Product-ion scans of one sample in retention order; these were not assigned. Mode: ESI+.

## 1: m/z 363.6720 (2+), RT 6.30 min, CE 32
<pre>
• 80.8126 | 0.04
• 84.0446 | 0.07
• 86.0966 | 1.00
• 87.1001 | 0.18
• 110.0723 | 0.04
• 130.0665 | 0.06
• 132.1029 | 0.07
• 171.1139 | 0.09
• 176.0176 | 0.06
• 188.0709 | 0.17
• 298.1258 | 0.08
• 325.1369 | 0.06
• 335.0692 | 0.11
• 335.7485 | 0.04
• 354.6768 | 0.06
• 370.1383 | 0.07
• 371.1366 | 0.05
• 498.1948 | 0.09
• 499.1950 | 0.09
• 555.2626 | 0.08
• 594.2780 | 0.05
• 612.2805 | 0.27
• 613.2659 | 0.06
</pre>

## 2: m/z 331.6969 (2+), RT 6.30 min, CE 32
<pre>
• 67.9269 | 0.18
• 70.0654 | 0.29
• 84.0807 | 0.19
• 84.3541 | 0.19
• 110.0715 | 0.53
• 112.0879 | 0.28
• 156.0784 | 0.26
• 156.5932 | 0.33
• 175.1189 | 0.62
• 189.0462 | 0.17
• 239.2340 | 0.18
• 239.9351 | 0.19
• 291.6995 | 0.20
• 302.7787 | 0.28
• 312.1795 | 1.00
• 313.1761 | 0.31
• 313.6808 | 0.22
• 322.6900 | 0.52
• 323.6964 | 0.51
• 331.6995 | 0.42
</pre>

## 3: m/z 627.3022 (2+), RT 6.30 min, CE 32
<pre>
• 101.0710 | 0.23
• 102.0554 | 0.12
• 110.0716 | 0.92
• 120.0808 | 0.31
• 129.0676 | 0.11
• 129.1026 | 1.00
• 130.0497 | 0.21
• 136.0772 | 0.13
• 147.0766 | 0.22
• 181.1707 | 0.18
• 185.1651 | 0.22
• 186.1261 | 0.09
• 207.1242 | 0.16
• 209.1651 | 0.18
• 231.1090 | 0.10
• 240.1382 | 0.11
• 302.7845 | 0.10
• 419.8459 | 0.14
• 449.9065 | 0.10
• 462.2981 | 0.13
• 463.8818 | 0.11
• 467.9077 | 0.19
• 609.3073 | 0.11
• 613.3254 | 0.10
• 618.3023 | 0.15
• 622.3201 | 0.17
• 622.5700 | 0.17
• 622.8021 | 0.12
• 623.2949 | 0.13
• 717.3510 | 0.10
• 751.0305 | 0.14
• 751.3744 | 0.10
• 756.7125 | 0.16
• 757.0334 | 0.13
• 760.0437 | 0.13
• 760.3804 | 0.18
</pre>

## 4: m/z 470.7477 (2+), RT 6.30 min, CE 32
<pre>
• 70.0655 | 0.21
• 84.0439 | 0.43
• 84.0807 | 0.20
• 86.0969 | 0.13
• 90.0310 | 0.09
• 102.0550 | 0.13
• 110.0715 | 1.00
• 120.0813 | 0.14
• 129.1030 | 0.17
• 203.1050 | 0.26
• 231.0979 | 0.11
• 286.9442 | 0.10
• 297.1824 | 0.13
• 315.1889 | 0.13
• 438.7306 | 0.10
• 460.2802 | 0.11
• 461.7384 | 0.15
• 470.7497 | 0.28
• 495.3330 | 0.09
• 710.3932 | 0.25
</pre>

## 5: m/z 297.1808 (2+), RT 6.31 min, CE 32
<pre>
• 73.0468 | 0.03
• 84.0445 | 0.17
• 84.0809 | 0.03
• 87.0553 | 0.02
• 102.0550 | 0.04
• 130.0502 | 0.35
• 148.0603 | 0.07
• 226.6498 | 0.05
• 235.6527 | 0.02
• 265.0199 | 0.07
• 266.9997 | 0.03
• 273.6823 | 0.02
• 281.0509 | 0.23
• 283.0310 | 0.18
• 285.0448 | 0.02
• 297.1815 | 0.03
• 299.0619 | 1.00
• 300.0621 | 0.08
• 334.2381 | 0.06
• 399.2986 | 0.03
• 400.2894 | 0.02
• 417.3115 | 0.21
• 418.3120 | 0.05
• 427.2942 | 0.03
</pre>

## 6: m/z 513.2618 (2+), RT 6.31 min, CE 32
<pre>
• 72.0809 | 0.09
• 83.0603 | 0.03
• 84.0447 | 0.04
• 86.0963 | 0.03
• 93.0447 | 0.03
• 102.0552 | 0.02
• 110.0715 | 1.00
• 111.0752 | 0.03
• 112.0871 | 0.05
• 115.0875 | 0.04
• 130.0657 | 0.06
• 138.0668 | 0.03
• 159.0926 | 0.09
• 195.0869 | 0.05
• 213.0981 | 0.34
• 241.0819 | 0.05
• 380.1565 | 0.04
• 397.1814 | 0.03
• 398.1651 | 0.03
• 415.1944 | 0.10
• 448.7396 | 0.05
• 452.7437 | 0.02
• 461.7504 | 0.07
• 475.7440 | 0.09
• 476.2476 | 0.04
• 504.2559 | 0.09
• 504.7578 | 0.05
• 513.2627 | 0.85
• 528.2811 | 0.03
• 686.3680 | 0.05
• 714.3572 | 0.11
• 715.3610 | 0.03
• 785.4305 | 0.11
• 786.4504 | 0.04
• 813.4285 | 0.16
• 814.4233 | 0.06
</pre>

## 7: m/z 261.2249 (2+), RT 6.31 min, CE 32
<pre>
• 58.0654 | 0.21
• 84.0809 | 0.20
• 98.0966 | 0.04
• 112.1123 | 0.26
• 129.1393 | 0.02
• 144.1284 | 0.04
• 201.1808 | 0.07
• 207.1381 | 0.02
• 214.1713 | 0.02
• 215.1781 | 0.10
• 224.1830 | 0.10
• 224.6845 | 0.02
• 243.7080 | 0.02
• 252.2053 | 0.09
• 252.7118 | 1.00
• 253.2134 | 0.25
• 261.2258 | 0.61
• 303.2322 | 0.04
• 336.2540 | 0.03
• 376.2859 | 0.04
• 393.3115 | 0.24
• 394.3177 | 0.04
• 464.3874 | 0.08
</pre>

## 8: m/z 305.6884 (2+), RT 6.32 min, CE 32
<pre>
• 84.0446 | 0.42
• 84.0808 | 0.08
• 85.0284 | 0.07
• 102.0552 | 0.14
• 130.0501 | 1.00
• 130.0720 | 0.04
• 148.0606 | 0.24
• 202.8717 | 0.06
• 209.1596 | 0.04
• 218.8690 | 0.09
• 219.8708 | 0.03
• 220.8863 | 0.05
• 233.1588 | 0.09
• 241.6712 | 0.04
• 255.6724 | 0.05
• 259.1413 | 0.04
• 264.6740 | 0.04
• 273.6812 | 0.14
• 274.1812 | 0.06
• 278.6696 | 0.04
• 287.1705 | 0.05
• 287.6772 | 0.12
• 288.1809 | 0.05
• 296.1739 | 0.09
• 296.6801 | 0.06
• 334.2375 | 0.13
• 352.2451 | 0.06
• 399.3052 | 0.10
• 400.2851 | 0.04
• 417.1882 | 0.04
• 417.3105 | 0.51
• 418.3164 | 0.13
• 427.2916 | 0.07
• 435.3246 | 0.12
• 436.3230 | 0.04
• 462.3351 | 0.04
</pre>

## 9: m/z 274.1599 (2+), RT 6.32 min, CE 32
<pre>
• 69.0698 | 0.03
• 84.0438 | 0.02
• 110.0718 | 0.19
• 121.0285 | 0.04
• 156.0760 | 0.05
• 163.1061 | 0.09
• 167.0922 | 0.04
• 168.0968 | 0.02
• 170.1127 | 0.05
• 177.1026 | 0.06
• 184.1105 | 0.12
• 184.6122 | 0.02
• 186.1088 | 0.09
• 193.1152 | 0.09
• 193.6158 | 0.02
• 198.1083 | 0.04
• 200.1050 | 0.04
• 207.1124 | 0.09
• 207.6164 | 0.03
• 209.1102 | 0.05
• 216.1190 | 0.06
• 219.1509 | 0.07
• 224.1407 | 0.10
• 224.6451 | 0.03
• 233.1467 | 0.57
• 233.6487 | 0.20
• 242.1520 | 1.00
• 242.6538 | 0.20
• 247.1464 | 0.08
• 247.6446 | 0.03
• 256.1495 | 0.84
• 256.6512 | 0.22
• 259.9053 | 0.03
• 265.1549 | 0.84
• 265.6567 | 0.25
• 417.3104 | 0.02
</pre>

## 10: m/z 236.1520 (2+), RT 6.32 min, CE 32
<pre>
• 69.0697 | 0.07
• 70.0652 | 0.14
• 72.0807 | 0.05
• 73.0476 | 0.03
• 87.0790 | 0.03
• 112.0866 | 0.09
• 114.1029 | 0.14
• 116.0832 | 0.10
• 116.5862 | 0.03
• 138.0797 | 0.05
• 145.0867 | 0.16
• 149.1083 | 0.07
• 158.1129 | 0.40
• 158.6136 | 0.03
• 165.1219 | 0.05
• 168.2930 | 0.03
• 170.1119 | 0.04
• 171.1033 | 0.06
• 174.9543 | 0.04
• 175.1179 | 0.08
• 179.1190 | 0.07
• 180.1073 | 0.26
• 187.1145 | 0.14
• 192.9646 | 0.07
• 194.1244 | 0.06
• 201.1132 | 0.06
• 206.9802 | 0.03
• 207.0692 | 0.08
• 214.1581 | 0.23
• 214.6574 | 0.07
• 218.9823 | 0.03
• 221.9799 | 0.07
• 222.9747 | 0.13
• 223.0639 | 0.42
• 227.1471 | 0.12
• 236.1523 | 1.00
</pre>

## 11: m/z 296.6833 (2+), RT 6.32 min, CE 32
<pre>
• 73.0467 | 0.03
• 84.0445 | 0.10
• 84.0805 | 0.02
• 102.0551 | 0.04
• 130.0501 | 0.21
• 148.0608 | 0.05
• 226.6517 | 0.02
• 233.1598 | 0.02
• 265.0196 | 0.06
• 266.9893 | 0.04
• 273.6811 | 0.03
• 281.0515 | 0.20
• 283.0303 | 0.18
• 285.0453 | 0.02
• 299.0617 | 1.00
• 334.2324 | 0.04
• 417.3129 | 0.13
• 418.3155 | 0.04
</pre>

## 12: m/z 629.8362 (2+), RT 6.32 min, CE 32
<pre>
• 101.0709 | 0.03
• 102.0551 | 0.03
• 110.0729 | 0.07
• 110.0965 | 0.12
• 127.0870 | 0.05
• 129.1024 | 0.47
• 130.0496 | 0.09
• 136.0759 | 0.07
• 147.0769 | 0.10
• 155.1182 | 0.03
• 171.1135 | 0.03
• 186.1233 | 0.12
• 211.1057 | 0.03
• 217.0818 | 0.04
• 228.1357 | 0.04
• 234.1086 | 0.11
• 240.1358 | 0.04
• 256.1288 | 0.04
• 257.1623 | 0.03
• 419.2239 | 0.04
• 490.2609 | 0.05
• 496.2344 | 0.07
• 534.8041 | 0.04
• 535.3029 | 0.03
• 589.3284 | 0.03
• 590.3281 | 0.03
• 590.8129 | 0.03
• 598.8395 | 0.10
• 599.3305 | 0.21
• 599.8267 | 0.09
• 607.8420 | 1.00
• 608.3397 | 0.54
• 609.3244 | 0.05
• 626.3488 | 0.03
• 702.4144 | 0.03
• 708.3935 | 0.03
</pre>

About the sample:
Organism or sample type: Homo sapiens
Mass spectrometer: Thermo Q Exactive HF-X Orbitrap
Preparation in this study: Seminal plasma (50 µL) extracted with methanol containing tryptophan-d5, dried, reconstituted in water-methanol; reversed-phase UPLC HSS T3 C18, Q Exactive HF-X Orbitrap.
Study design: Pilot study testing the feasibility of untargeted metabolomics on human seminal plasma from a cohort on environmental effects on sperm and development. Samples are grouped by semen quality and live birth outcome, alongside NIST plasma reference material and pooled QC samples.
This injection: clinical group: normal semen quality; material: seminal plasma; birth outcome: Not-live birth; chromatography: Reversed phase; Acquity UPLC HSS T3 C18 (100 x 2.1mm, 1.8um)
Project: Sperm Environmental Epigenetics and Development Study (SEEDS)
